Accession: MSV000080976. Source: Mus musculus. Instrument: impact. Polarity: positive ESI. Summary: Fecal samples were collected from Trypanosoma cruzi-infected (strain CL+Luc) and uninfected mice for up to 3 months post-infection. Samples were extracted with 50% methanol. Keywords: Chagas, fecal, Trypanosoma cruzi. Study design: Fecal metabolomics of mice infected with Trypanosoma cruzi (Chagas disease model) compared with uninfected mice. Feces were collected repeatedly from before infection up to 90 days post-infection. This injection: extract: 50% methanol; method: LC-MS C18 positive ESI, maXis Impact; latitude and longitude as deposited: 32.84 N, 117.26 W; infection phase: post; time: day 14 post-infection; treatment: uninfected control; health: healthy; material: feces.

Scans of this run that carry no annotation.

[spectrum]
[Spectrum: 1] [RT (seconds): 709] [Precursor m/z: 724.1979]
peak_mz	Height
99.0856	21.90
117.0953	55.32
157.1072	30.13
157.1253	33.62
175.1362	43.29
186.1274	42.72
233.1773	25.73
273.1898	21.96
313.1999	25.88
331.2099	20.30
371.2425	21.33
380.2473	58.20
380.7475	26.10
389.2513	56.54
409.2681	81.45
409.7697	34.13
438.2893	100.00
438.7913	41.46
447.2939	99.41
448.2976	21.26
467.3095	96.88
467.8109	43.12
496.3315	69.87
496.8326	43.21
505.3343	80.71
525.3520	67.63
525.8533	33.69
554.3730	47.90
563.3765	72.02
583.3920	26.49
583.8953	22.58
612.4164	22.12
621.4174	70.12
622.4235	24.37
679.4595	87.35
680.4622	29.37

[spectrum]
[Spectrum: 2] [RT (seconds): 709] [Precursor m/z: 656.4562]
peak_mz	Height
117.0943	87.66
377.2291	43.83
380.2466	48.26
389.2475	50.91
395.2552	45.36
424.2715	87.41
438.2867	63.05
446.2859	73.49
447.2957	63.50
453.2936	100.00
460.2977	77.67
461.2929	65.29
467.3070	44.03
475.3018	46.48
477.3071	47.80
482.3110	71.91
490.3141	44.49
504.3264	45.15
505.3227	57.54
511.3370	54.89
519.3370	44.03
533.3564	51.78
554.3729	56.42
569.3780	53.98
577.8779	48.26
627.4207	44.70
651.4319	58.20

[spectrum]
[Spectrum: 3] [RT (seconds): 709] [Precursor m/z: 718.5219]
peak_mz	Height
87.0495	24.30
99.0852	33.52
108.0898	24.74
115.0802	33.62
117.0951	78.76
157.1081	29.81
157.1263	36.77
175.1367	71.09
186.1267	45.68
215.1472	28.64
233.1787	47.22
313.2001	42.70
351.2301	26.20
380.2475	36.60
389.2516	61.67
409.2694	75.63
409.7690	24.69
429.2817	22.22
438.2885	83.54
438.7896	30.59
447.2934	100.00
467.3118	67.04
467.8120	23.14
496.3296	70.70
496.8334	27.15
505.3334	83.20
506.3386	22.08
525.3494	39.11
554.3699	38.72
563.3786	72.71
564.3782	22.97
583.3953	22.57
621.4179	71.00
679.4571	77.69
714.9783	31.03
715.2300	23.85

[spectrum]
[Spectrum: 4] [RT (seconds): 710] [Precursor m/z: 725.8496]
peak_mz	Height
99.0849	26.26
117.0951	52.45
157.1074	25.50
157.1260	23.54
175.1359	39.12
186.1273	32.57
233.1768	21.54
313.2004	27.55
331.2117	23.05
351.2263	31.85
371.2410	31.72
380.2463	64.34
380.7500	28.01
389.2520	69.38
409.2680	88.25
409.7704	39.89
438.2881	100.00
438.7921	44.93
447.2928	87.11
467.3086	87.17
467.8115	52.59
496.3299	89.25
496.8324	49.53
505.3350	70.11
525.3516	70.38
525.8551	37.00
554.3716	53.12
554.8737	28.51
563.3757	56.75
583.3918	32.34
583.8951	23.99
612.4133	22.15
621.4168	58.56
622.4205	23.39
679.4594	77.17
680.4650	29.42

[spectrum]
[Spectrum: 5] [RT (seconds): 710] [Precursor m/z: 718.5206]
peak_mz	Height
99.0852	44.65
115.0801	35.18
117.0954	93.26
157.1101	26.25
157.1270	45.61
175.1363	75.20
186.1278	46.68
233.1777	41.36
291.2207	26.76
313.1975	25.44
331.2111	27.66
351.2281	36.84
380.2473	41.87
380.7462	23.94
389.2519	83.30
409.2681	68.02
409.7707	26.64
438.2902	100.00
438.7928	29.59
447.2937	95.51
467.3090	94.34
467.8145	36.47
496.3308	69.53
496.8318	35.01
505.3351	92.82
506.3366	25.73
525.3514	49.41
554.3737	51.27
563.3766	84.28
583.3892	29.76
612.4149	24.11
621.4197	72.36
679.4572	91.80
680.4651	25.78
714.9755	41.65
715.2306	27.83

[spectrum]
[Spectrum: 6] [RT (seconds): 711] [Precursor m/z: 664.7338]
peak_mz	Height
99.0831	44.07
117.0948	61.47
133.0920	40.62
157.1272	45.97
175.1370	64.36
313.2013	42.72
380.2480	68.02
382.2257	43.48
389.2533	53.47
402.2589	55.37
409.2683	56.15
409.7700	46.36
431.2821	63.62
438.2929	100.00
438.7900	44.43
447.2931	67.04
461.3018	44.82
467.3076	67.24
467.8145	42.92
475.3002	42.92
482.3201	42.53
496.3355	64.16
496.8342	44.07
505.3304	61.47
511.3275	41.19
525.3506	70.31
554.3721	78.17
556.3510	40.99
563.3745	53.27
583.3932	45.21
591.3903	43.29
592.3870	45.02
621.4177	52.69
644.9324	42.92
645.1877	40.62
645.6858	41.77

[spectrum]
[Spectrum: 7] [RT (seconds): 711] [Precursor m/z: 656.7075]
peak_mz	Height
117.0948	70.09
157.1263	57.19
380.2412	60.26
395.2556	52.26
402.2595	43.87
409.2669	68.64
431.2798	45.70
438.2891	49.19
439.2838	41.19
447.2870	62.72
453.2943	42.43
467.3083	73.15
482.3118	55.96
489.3239	42.43
496.3253	71.11
496.8356	57.36
511.3304	100.00
518.3434	56.55
525.3545	44.26
533.3475	47.74
540.3557	40.98
547.3580	45.28
563.3693	43.04
576.3737	46.30
577.3799	43.66
592.3813	48.98
599.4039	40.79
612.4121	63.96
621.4127	51.83
639.3917	43.23
651.4213	47.15

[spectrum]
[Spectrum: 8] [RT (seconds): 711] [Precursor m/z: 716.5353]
peak_mz	Height
99.0861	18.26
115.0792	20.29
117.0950	78.27
157.1262	21.22
175.1369	48.58
186.1279	24.52
233.1764	24.99
313.2011	20.41
331.2077	18.20
351.2282	18.09
371.2422	19.02
380.2484	33.79
389.2507	49.98
409.2677	52.20
409.7711	27.54
438.2898	67.09
438.7919	20.64
447.2946	53.61
467.3109	44.12
467.8110	31.54
496.3286	51.37
496.8353	23.47
505.3354	38.89
525.3527	39.99
525.8582	26.95
554.3711	22.84
554.8735	26.95
563.3778	39.60
621.4163	29.61
679.4590	24.46
713.4810	19.07
713.7329	30.15
713.9892	32.69
714.4768	89.06
714.7292	97.12
714.9795	100.00

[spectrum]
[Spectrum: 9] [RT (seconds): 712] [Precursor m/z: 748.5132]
peak_mz	Height
725.4976	76.27
725.8311	100.00
726.1672	60.01
726.5002	28.44
726.8351	11.86
727.1650	4.21
744.8328	4.85
745.1673	5.65
745.8373	4.14

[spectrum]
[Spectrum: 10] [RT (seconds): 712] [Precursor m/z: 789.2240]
peak_mz	Height
99.0843	60.97
115.0808	40.32
117.0953	66.16
157.1272	57.87
175.1372	64.07
380.2451	43.56
389.2512	41.62
405.2481	51.20
409.2689	61.62
417.2676	47.31
438.2880	65.83
446.2843	100.00
447.2932	68.43
453.2981	48.80
467.3076	67.96
475.3092	53.80
496.3342	61.62
504.3300	67.96
505.3334	70.23
525.3489	73.33
533.3496	37.87
547.3652	40.97
554.3777	37.06
562.3691	53.80
563.3753	47.96
620.4142	45.53
621.4176	44.38
679.4570	52.69
725.5013	49.44
725.8315	40.00
726.1650	51.06
737.5042	81.62
740.1722	73.80
740.5016	66.67
740.8430	57.87
753.4988	39.19

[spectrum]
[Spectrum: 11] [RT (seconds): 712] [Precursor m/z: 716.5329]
peak_mz	Height
99.0846	13.90
108.0899	19.18
115.0801	18.96
117.0963	50.05
157.1104	21.58
157.1271	18.96
175.1354	42.58
233.1777	25.29
313.1991	13.12
351.2261	14.60
380.2492	27.73
389.2491	30.03
409.2687	40.36
409.7669	15.82
410.2650	12.38
438.2900	55.47
438.7889	17.35
447.2939	45.21
467.3106	40.45
467.8095	19.84
496.3349	31.40
496.8315	19.36
505.3333	37.74
525.3541	33.64
525.8499	17.18
554.3736	20.84
563.3773	26.29
621.4136	30.30
679.4622	26.54
680.4626	12.60
713.7426	13.12
713.9848	17.00
714.2296	16.61
714.4776	52.98
714.7271	100.00
714.9785	86.38

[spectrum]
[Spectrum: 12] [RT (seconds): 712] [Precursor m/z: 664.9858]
peak_mz	Height
157.1250	37.70
166.0942	39.45
175.1355	50.78
226.9546	40.72
331.2106	40.89
380.2478	40.72
389.2438	34.03
409.2708	100.00
438.2891	84.52
438.7914	35.30
447.2960	59.91
460.2973	34.81
467.3099	76.22
496.3323	84.52
496.8339	52.10
505.3394	43.77
525.3511	67.24
526.3464	34.03
527.3273	36.43
554.3723	81.01
554.8745	41.53
563.3726	48.73
583.3912	67.58
612.4114	53.86
614.3934	40.89
621.4236	34.67
641.4349	43.92
644.9406	35.62
645.1820	62.94
645.4333	50.98
663.4387	37.06
